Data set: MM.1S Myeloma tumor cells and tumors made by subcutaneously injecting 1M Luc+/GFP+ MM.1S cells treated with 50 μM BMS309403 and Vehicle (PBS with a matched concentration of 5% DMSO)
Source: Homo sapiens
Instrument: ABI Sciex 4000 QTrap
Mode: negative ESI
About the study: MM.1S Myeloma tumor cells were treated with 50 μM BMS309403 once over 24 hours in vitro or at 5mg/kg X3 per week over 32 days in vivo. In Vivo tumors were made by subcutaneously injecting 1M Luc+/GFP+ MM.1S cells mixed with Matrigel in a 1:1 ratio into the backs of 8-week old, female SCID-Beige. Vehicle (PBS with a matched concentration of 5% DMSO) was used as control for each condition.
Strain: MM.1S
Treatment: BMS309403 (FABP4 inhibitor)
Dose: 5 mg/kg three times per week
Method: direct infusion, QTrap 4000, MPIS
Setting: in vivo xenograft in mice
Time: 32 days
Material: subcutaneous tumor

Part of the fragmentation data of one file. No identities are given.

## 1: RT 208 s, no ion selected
strong (>30%): 438.8000 560.2000 731.0000 737.4000 782.8000 468.4000 559.2000 591.2000 616.2000 635.0000 638.6000 674.4000 686.0000 738.2000 783.0000 891.6000 484.2000 484.8000 552.4000 557.8000 558.4000 579.8000

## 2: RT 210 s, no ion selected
strong (>30%): 554.0000 473.8000 496.2000 680.6000 791.8000
medium (5-30%): 447.2000 460.8000 502.0000 580.8000 636.7000 672.2000 673.0000 720.8000 723.8000 733.6000 788.4000 842.0000

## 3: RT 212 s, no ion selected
strong (>30%): 605.2000 635.4000 711.0000 723.2000 800.8000 821.8000 472.0000 571.2000 658.6000 729.0000 848.6000 862.2000 883.8000

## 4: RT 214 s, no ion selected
strong (>30%): 886.0000 885.8000 584.0000 890.4000 888.0000 888.4000
medium (5-30%): 659.2000 673.2000 781.0000 830.2000 858.0000 873.2000 886.2667 887.2000 887.8000 447.8000 448.4000 459.4000 516.6000 567.4000 584.6000 595.0000

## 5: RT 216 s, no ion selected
strong (>30%): 655.6000 637.2000
medium (5-30%): 822.2000 896.0000 447.2000 463.8000 539.6000 552.6000 561.0000 610.6000 645.8000 646.4000 681.8000 712.8000 821.8000 838.8000 844.0000 428.8000 448.4000 555.2000 564.0000 581.0000

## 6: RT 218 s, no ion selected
strong (>30%): 765.0000 765.2000 764.7294 751.0000 792.8000
medium (5-30%): 686.2000 727.0000 740.6750 765.6000 766.7111 790.7429 452.6000 662.4000 673.0000 700.0000 715.0000 717.8000 741.0000 764.3333 766.2000 769.0000 791.0000

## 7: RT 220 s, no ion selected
strong (>30%): 597.0000 596.6813 597.2696 597.8000 707.0000 707.6000
medium (5-30%): 536.6714 707.2933 537.8000 598.2000 706.7167 596.4000 599.0000 537.2000 646.8000 709.3000 537.0000 647.0000 681.4000 705.0000 509.0000 538.2800

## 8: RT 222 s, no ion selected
strong (>30%): 598.6000 708.7429
medium (5-30%): 516.8000 535.6000 436.0667 502.6000 538.8000 580.6000 584.4000 597.0000 704.6000 722.8000 748.0000 779.4000 436.6000 503.0000 513.0000 516.4000 520.4000 538.4000 539.0000 544.8000

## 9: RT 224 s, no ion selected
strong (>30%): 885.8000 886.7308 886.0000 886.2900
medium (5-30%): 884.4000 885.4000 887.0000 888.0000 861.6727 780.8000 887.3000 887.8000 857.8000 888.2889 704.8000 802.8000 835.2000 836.0000 862.0000 863.2000 890.2000 787.0000

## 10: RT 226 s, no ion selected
strong (>30%): 885.7048 886.0000 886.2615 887.0000 779.0000 861.6000 864.0000 886.6667 702.8000 765.8000 862.0000 862.2857
medium (5-30%): 786.8000 803.0000 832.2000 837.0000 860.0000 860.2000 861.2000 871.8000 885.4000 889.0000

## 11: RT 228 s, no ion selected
strong (>30%): 490.4000 554.2000 597.2000 710.6000 758.4000 767.4000 808.6000 494.6000 580.6000 582.8000 622.0000 674.4000 688.8000 691.0000 707.8000 714.8000 749.0000 792.2000 797.2000 801.2000 801.6000 816.0000

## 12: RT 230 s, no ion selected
strong (>30%): 791.0000 790.8000 791.2000 790.4000 777.0000 792.0000 766.7385 793.0000 817.0000
medium (5-30%): 715.0000 792.7333 794.6000 712.4000 712.8000 714.6000 777.8000 793.8000 842.6000 700.6667 745.7333 762.8000 777.2000

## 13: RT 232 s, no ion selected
strong (>30%): 819.0000 818.7327 793.0000 819.2783 793.2000 817.0000 792.7087 795.0000 794.7136 820.0000 816.7274 795.2675 817.2742 717.0000
medium (5-30%): 794.0000 819.7084 794.2920 820.2755 818.3161 717.2804 768.8000 716.7094

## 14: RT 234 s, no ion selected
strong (>30%): 821.2000 770.6857 771.0000 795.2667 806.7143 532.6000 771.2000 792.8000 794.2000 796.2000 807.0000 819.6000 820.7200 821.6000 678.4000 714.2000 718.2000 748.4000 766.7333 771.6000 772.3333 782.0000

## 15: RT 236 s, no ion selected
strong (>30%): 767.2615 748.8000 767.8000 722.6667 751.4000 885.8000 749.0000 750.2000 750.8000 767.0000 724.0000 724.4000 824.8000 858.8000 888.4000 528.8000 722.4000 723.6000 724.8000 738.6000 764.7000 766.2000

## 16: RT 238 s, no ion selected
strong (>30%): 700.4000 704.8000 861.0000 415.4000 447.4000 528.4000 581.8000 621.0000 623.0000 656.2000 707.6000 757.2000 827.0000
medium (5-30%): 455.8000 517.4000 535.0000 584.6000 598.6000 613.2000 615.4000 655.2000 726.6000

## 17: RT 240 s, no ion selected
strong (>30%): 599.0000 582.4000 584.6000 627.0000 658.4000 860.0000
medium (5-30%): 471.4000 528.6000 565.0000 581.8000 600.4000 612.4000 617.4000 623.8000 624.4000 691.2000 700.0000 700.4000 703.0000 712.4000 726.8000 734.0000

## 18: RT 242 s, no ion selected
strong (>30%): 481.4000 573.4000 585.8000 785.4000 877.6000 464.7333 552.8000 556.8000 561.6000 562.8000 597.6000 615.0000 670.8000 703.2000 714.2000 731.8000 750.7333 757.0000 768.0000 781.0000 791.2000 805.2667

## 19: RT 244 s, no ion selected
strong (>30%): 760.0000 830.2000 720.0000 761.4000 804.8000 805.2000 828.4000 430.8000 432.4000 544.4000 544.7333 572.8000 576.4000 622.0000 626.3333 628.4000 687.6000 727.2000 729.0000 730.6000 804.2000 805.0000

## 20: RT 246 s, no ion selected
strong (>30%): 602.4000 683.8000 728.6000 730.8000 731.0000 731.2000 753.8000 754.0000 806.8000 831.0000 832.6000 837.8000 859.8000 419.0000 627.6000 697.2000 712.2000 736.8000 783.0000 783.2000 784.0000 784.2667

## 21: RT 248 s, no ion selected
strong (>30%): 739.0000 815.0000 818.2000 771.0000 814.7000 829.0000 841.2000 738.0000 759.0000 790.2000 791.2000 792.8000 817.0000 817.8000 835.0000 872.8000 587.7333 621.4000 630.4000 636.0000 656.6000 696.6000

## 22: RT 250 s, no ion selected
strong (>30%): 817.0000 816.7410 817.2000 741.0000 843.0000 742.7120 743.0000 792.7197 743.2000 740.7255 818.0000 843.2716 845.2000 793.0000 741.2000
medium (5-30%): 723.7263 724.2839 817.7119 842.7382 725.0000 724.0000 818.2667

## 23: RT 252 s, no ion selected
strong (>30%): 819.0000 818.7420 819.2598 743.0000 795.0000 742.7188 794.7210 745.2000 745.0000 845.0000 744.7133 795.2576 743.2632
medium (5-30%): 821.0000 717.0000 845.2852 820.7304 819.7297 701.0000 716.7051 748.0000 844.7171

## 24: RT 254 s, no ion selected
strong (>30%): 744.8000 789.0000 767.0000 745.0000 789.2000 788.7121 845.2000 790.7302 766.8000 791.0000 743.0000 745.2595 742.7200 743.2589 746.7222 787.0000 834.8000 886.2000 821.2750 795.0000 821.0000 747.2839

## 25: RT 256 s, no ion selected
strong (>30%): 745.0000 745.2000 788.7360 791.0000 766.7261 767.0000 789.0000 744.7300 767.2611 821.2684 845.0000 743.0000 789.2000 844.7333 821.0000 845.2774 787.2000 786.7260 885.8000 746.6800 763.2000 787.0000

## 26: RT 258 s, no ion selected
strong (>30%): 749.2000 790.8000 770.2000 793.6000 749.0000 776.8000 777.2000 835.0000 867.0000 723.8000 733.2000 746.6000 748.6667 750.8000 764.8000 768.8000 772.2000 776.0000 778.0000 785.4000 807.8000 814.8000

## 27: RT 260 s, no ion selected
strong (>30%): 779.0000 751.2000 752.2000 752.6000 763.4000 777.2000 779.8000 790.8000 799.8000 824.6000 836.8000
medium (5-30%): 528.8000 556.8000 558.0000 666.6000 750.2000 750.8000 778.8000 794.0000 805.6000 814.4000 815.2000

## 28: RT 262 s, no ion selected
strong (>30%): 848.8000 848.2000 667.8000 757.6000 773.0000 774.8000 775.2000 826.0000 848.0000 851.8000 859.2000 590.8000 626.4000 651.4000 730.6000 743.0000 750.0000 762.6000 773.2000 774.4000 775.0000 801.8000

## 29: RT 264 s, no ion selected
strong (>30%): 719.8000 715.8000 733.8000 798.8000 809.0000 810.0000 832.8000 838.0000 492.6000 598.0000 683.0000 730.4000 732.4000 733.2000 740.2000 757.0000 758.8000 779.2000 811.8000 817.6000 821.0000 833.4000

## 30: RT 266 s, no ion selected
strong (>30%): 861.0000 864.0000 538.0000 731.8000 800.4000 810.4000 849.8000 893.0000 519.6000 520.4000 627.6000 631.0000 697.8000 717.0000 745.2000 752.8000 757.0000 760.6000 786.7333 797.4000 805.0000 818.4000
